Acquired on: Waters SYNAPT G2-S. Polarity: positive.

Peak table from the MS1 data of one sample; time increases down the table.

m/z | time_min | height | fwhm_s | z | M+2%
727.612 | 21.93 | 2.4e2 | 3 | - | -
627.565 | 21.93 | 2.4e2 | 3 | - | -
348.316 | 21.93 | 2.2e2 | 3 | - | -
550.615 | 21.94 | 4.2e2 | 2 | - | -
230.244 | 21.94 | 3.2e2 | 2 | - | -
133.928 | 21.94 | 2.1e2 | 3 | - | -
575.095 | 21.94 | 4.5e2 | 1 | 1 | -
584.461 | 21.94 | 3.4e2 | 1 | - | -
537.352 | 21.94 | 3.0e2 | 6 | - | -
623.466 | 21.94 | 2.8e2 | 9 | 1 | -
271.281 | 21.94 | 2.4e2 | 7 | - | -
161.058 | 21.94 | 2.2e2 | 4 | - | -
1180.011 | 21.94 | 3.8e2 | 2 | - | -
683.574 | 21.95 | 3.8e2 | 8 | - | -
517.421 | 21.95 | 3.6e2 | 7 | - | -
726.610 | 21.95 | 3.5e2 | 4 | - | -
441.322 | 21.95 | 3.3e2 | 4 | - | -
471.210 | 21.95 | 3.0e2 | 2 | - | -
429.292 | 21.95 | 2.7e2 | 3 | - | -
161.131 | 21.95 | 2.5e2 | 2 | - | -
399.245 | 21.95 | 2.3e2 | 2 | - | -
393.291 | 21.95 | 2.2e2 | 3 | - | -
633.330 | 21.95 | 2.2e2 | 2 | - | -
284.292 | 21.95 | 2.6e2 | 7 | - | -
633.315 | 21.95 | 2.3e2 | 6 | 1 | -
350.247 | 21.95 | 2.1e2 | 1 | - | -
129.053 | 21.95 | 2.3e2 | 2 | - | -
713.320 | 21.95 | 2.3e2 | 1 | - | -
395.200 | 21.96 | 2.7e2 | 14 | - | -
756.538 | 21.96 | 2.5e2 | 4 | - | -
395.274 | 21.96 | 4.7e2 | 5 | - | -
219.171 | 21.96 | 3.8e2 | 4 | - | -
723.040 | 21.96 | 2.9e2 | 5 | - | -
333.325 | 21.96 | 2.4e2 | 5 | - | -
610.476 | 21.96 | 2.2e2 | 4 | - | -
575.091 | 21.96 | 4.3e2 | 4 | - | -
597.391 | 21.96 | 3.5e2 | 3 | - | -
376.316 | 22.00 | 2.9e2 | 5 | - | -
512.415 | 22.00 | 2.8e2 | 4 | - | -
622.323 | 22.02 | 2.1e2 | 7 | - | -
